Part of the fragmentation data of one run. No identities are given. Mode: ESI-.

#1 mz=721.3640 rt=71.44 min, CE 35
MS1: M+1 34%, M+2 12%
ProductMz | Abund
:-: | :-:
675.231 | 999
397.149 | 131

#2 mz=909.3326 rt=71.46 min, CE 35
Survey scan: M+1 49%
ProductMz | Abund
:-: | :-:
891.346 | 999
873.451 | 134
861.379 | 909
767.405 | 287
755.289 | 24
733.405 | 147
727.425 | 143
715.483 | 46
713.418 | 664
712.309 | 136
711.330 | 33
699.391 | 76

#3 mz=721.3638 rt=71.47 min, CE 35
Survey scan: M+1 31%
ProductMz | Abund
:-: | :-:
675.174 | 999
415.323 | 24
397.235 | 134

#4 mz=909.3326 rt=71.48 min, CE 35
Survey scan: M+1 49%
ProductMz | Abund
:-: | :-:
892.373 | 999
891.333 | 448
874.427 | 89
873.521 | 35
862.489 | 699
861.410 | 461
768.405 | 246
767.296 | 177
734.324 | 61
733.474 | 91
728.445 | 80
727.453 | 159
715.362 | 26
714.362 | 444
713.369 | 407
712.325 | 101
700.468 | 43
699.335 | 66

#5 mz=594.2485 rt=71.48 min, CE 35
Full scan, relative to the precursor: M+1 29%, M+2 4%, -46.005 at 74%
ProductMz | Abund
:-: | :-:
576.252 | 185
562.258 | 23
560.335 | 41
550.242 | 999
542.253 | 121
532.188 | 29
518.213 | 375
516.388 | 306
498.361 | 224
484.301 | 190
466.473 | 22
440.327 | 32
415.467 | 23

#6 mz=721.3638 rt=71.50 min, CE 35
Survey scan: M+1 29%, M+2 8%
ProductMz | Abund
:-: | :-:
675.303 | 999
674.679 | 61
415.294 | 28
397.278 | 162

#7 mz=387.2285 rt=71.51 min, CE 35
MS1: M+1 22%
ProductMz | Abund
:-: | :-:
369.271 | 21
343.326 | 31
341.195 | 40
221.075 | 999

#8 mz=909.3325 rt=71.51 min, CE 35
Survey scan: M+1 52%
ProductMz | Abund
:-: | :-:
891.366 | 999
873.393 | 142
861.460 | 930
767.342 | 329
733.483 | 131
732.858 | 24
727.442 | 262
715.302 | 42
713.391 | 812
712.488 | 163
711.335 | 40
699.372 | 82

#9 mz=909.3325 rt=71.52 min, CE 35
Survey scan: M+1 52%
ProductMz | Abund
:-: | :-:
892.447 | 618
891.353 | 999
874.479 | 77
873.377 | 96
862.452 | 586
861.398 | 843
768.339 | 178
767.322 | 308
734.439 | 47
733.417 | 175
728.395 | 102
727.392 | 244
715.405 | 45
714.350 | 371
713.348 | 798
712.351 | 165
711.323 | 43
699.367 | 85

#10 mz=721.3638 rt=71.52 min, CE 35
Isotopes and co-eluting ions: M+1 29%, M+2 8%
ProductMz | Abund
:-: | :-:
678.457 | 40
676.300 | 708
675.177 | 999
592.609 | 35
431.021 | 21
415.322 | 24
397.182 | 98

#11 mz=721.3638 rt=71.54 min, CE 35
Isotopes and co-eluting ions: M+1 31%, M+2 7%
ProductMz | Abund
:-: | :-:
675.220 | 999
415.340 | 21
397.250 | 121

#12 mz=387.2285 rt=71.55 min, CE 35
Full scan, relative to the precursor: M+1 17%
ProductMz | Abund
:-: | :-:
343.386 | 32
341.229 | 46
221.097 | 999

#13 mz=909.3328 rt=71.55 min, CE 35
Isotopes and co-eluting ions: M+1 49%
ProductMz | Abund
:-: | :-:
891.345 | 999
873.392 | 126
861.385 | 839
767.376 | 267
733.433 | 109
727.395 | 192
715.419 | 49
713.423 | 674
712.458 | 133
711.521 | 32
699.471 | 63
523.227 | 24

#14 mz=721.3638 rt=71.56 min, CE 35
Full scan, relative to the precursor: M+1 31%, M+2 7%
ProductMz | Abund
:-: | :-:
704.636 | 24
703.906 | 93
676.202 | 999
675.198 | 654
662.466 | 27
632.435 | 26
560.241 | 69
535.172 | 37
486.548 | 22
464.060 | 21
398.248 | 40
397.180 | 159
392.346 | 24

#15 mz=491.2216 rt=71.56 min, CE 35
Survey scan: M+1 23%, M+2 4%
ProductMz | Abund
:-: | :-:
473.489 | 163
457.222 | 243
456.245 | 135
455.347 | 410
454.262 | 588
447.338 | 157
445.256 | 775
403.257 | 108
370.285 | 154
361.259 | 309
317.309 | 137
293.262 | 999
283.186 | 159
249.022 | 766
247.169 | 148
230.991 | 587
197.075 | 128
153.038 | 173

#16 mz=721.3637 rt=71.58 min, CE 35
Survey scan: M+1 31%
ProductMz | Abund
:-: | :-:
675.171 | 999
415.273 | 24
397.183 | 142

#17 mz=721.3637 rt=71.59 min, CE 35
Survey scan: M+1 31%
ProductMz | Abund
:-: | :-:
704.659 | 55
703.498 | 54
686.070 | 22
677.313 | 32
676.327 | 999
675.193 | 354
398.057 | 54
397.121 | 131
391.373 | 20
255.207 | 40

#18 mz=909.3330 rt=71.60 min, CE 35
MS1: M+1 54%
ProductMz | Abund
:-: | :-:
891.430 | 999
873.389 | 143
861.392 | 952
767.329 | 292
755.326 | 23
733.410 | 98
727.408 | 213
715.454 | 56
713.419 | 819
712.425 | 130
711.422 | 39
699.336 | 63
537.288 | 24

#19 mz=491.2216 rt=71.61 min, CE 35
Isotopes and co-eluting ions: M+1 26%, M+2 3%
ProductMz | Abund
:-: | :-:
473.426 | 303
457.303 | 284
456.372 | 300
455.291 | 874
454.441 | 542
447.309 | 112
445.417 | 999
413.321 | 145
370.337 | 103
362.221 | 127
361.183 | 229
293.233 | 530
249.120 | 663
247.201 | 227
231.058 | 561
197.167 | 243
178.978 | 168
153.028 | 106

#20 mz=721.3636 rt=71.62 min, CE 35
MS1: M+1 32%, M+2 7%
ProductMz | Abund
:-: | :-:
675.200 | 999
415.244 | 27
397.320 | 152

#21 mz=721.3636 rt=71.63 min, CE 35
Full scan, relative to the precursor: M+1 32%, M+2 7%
ProductMz | Abund
:-: | :-:
676.224 | 611
675.221 | 999
415.409 | 38
398.347 | 59
397.243 | 182
255.262 | 31

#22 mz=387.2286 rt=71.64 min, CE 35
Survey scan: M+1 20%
ProductMz | Abund
:-: | :-:
369.344 | 41
343.306 | 44
341.222 | 73
221.044 | 999

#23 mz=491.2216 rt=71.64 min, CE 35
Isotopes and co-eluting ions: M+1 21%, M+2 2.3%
ProductMz | Abund
:-: | :-:
473.269 | 516
457.338 | 181
456.385 | 277
455.314 | 812
454.261 | 365
447.267 | 184
445.428 | 999
413.272 | 127
370.342 | 197
362.327 | 126
361.267 | 221
317.178 | 98
293.220 | 971
251.083 | 123
249.085 | 822
247.146 | 245
231.142 | 693
196.981 | 135

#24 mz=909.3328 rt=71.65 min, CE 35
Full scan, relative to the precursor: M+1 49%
ProductMz | Abund
:-: | :-:
891.363 | 999
873.345 | 122
861.362 | 940
767.360 | 277
733.412 | 126
727.406 | 228
715.409 | 44
713.441 | 772
712.436 | 130
711.450 | 22
699.337 | 80
537.415 | 21
523.398 | 29

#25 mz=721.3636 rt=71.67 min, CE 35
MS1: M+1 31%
ProductMz | Abund
:-: | :-:
675.216 | 999
415.294 | 28
397.229 | 110

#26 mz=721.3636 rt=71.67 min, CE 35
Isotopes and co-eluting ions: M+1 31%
ProductMz | Abund
:-: | :-:
703.747 | 23
676.243 | 329
675.145 | 999
398.078 | 24
397.292 | 60

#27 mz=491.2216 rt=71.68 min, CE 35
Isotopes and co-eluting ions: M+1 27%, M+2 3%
ProductMz | Abund
:-: | :-:
473.138 | 180
457.341 | 242
456.202 | 316
455.281 | 999
454.270 | 619
447.182 | 314
445.427 | 860
429.343 | 106
413.364 | 132
370.424 | 151
361.387 | 180
328.082 | 116
325.041 | 100
293.168 | 841
249.193 | 482
231.091 | 411
197.004 | 147
153.033 | 137

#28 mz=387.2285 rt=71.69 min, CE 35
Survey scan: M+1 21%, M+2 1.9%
ProductMz | Abund
:-: | :-:
369.318 | 38
343.388 | 31
341.121 | 152
258.194 | 22
221.083 | 999

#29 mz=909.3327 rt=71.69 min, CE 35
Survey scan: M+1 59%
ProductMz | Abund
:-: | :-:
891.314 | 999
873.509 | 115
861.435 | 928
785.256 | 25
767.385 | 297
755.319 | 25
733.281 | 66
727.408 | 228
715.319 | 40
713.439 | 863
712.363 | 170
711.299 | 35
699.440 | 96
518.888 | 21

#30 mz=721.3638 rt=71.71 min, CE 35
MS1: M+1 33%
ProductMz | Abund
:-: | :-:
675.190 | 999
415.344 | 39
397.235 | 103

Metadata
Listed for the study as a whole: Petroselinum crispum, blank sample
Acquired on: LTQ-FT (Thermo Fisher Scientific)
Sample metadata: organism: Petroselinum crispum; cultivar: Paramount; tissue: root; treatment: cultivation shelf grown
Title: LC-MS analysis of parsley
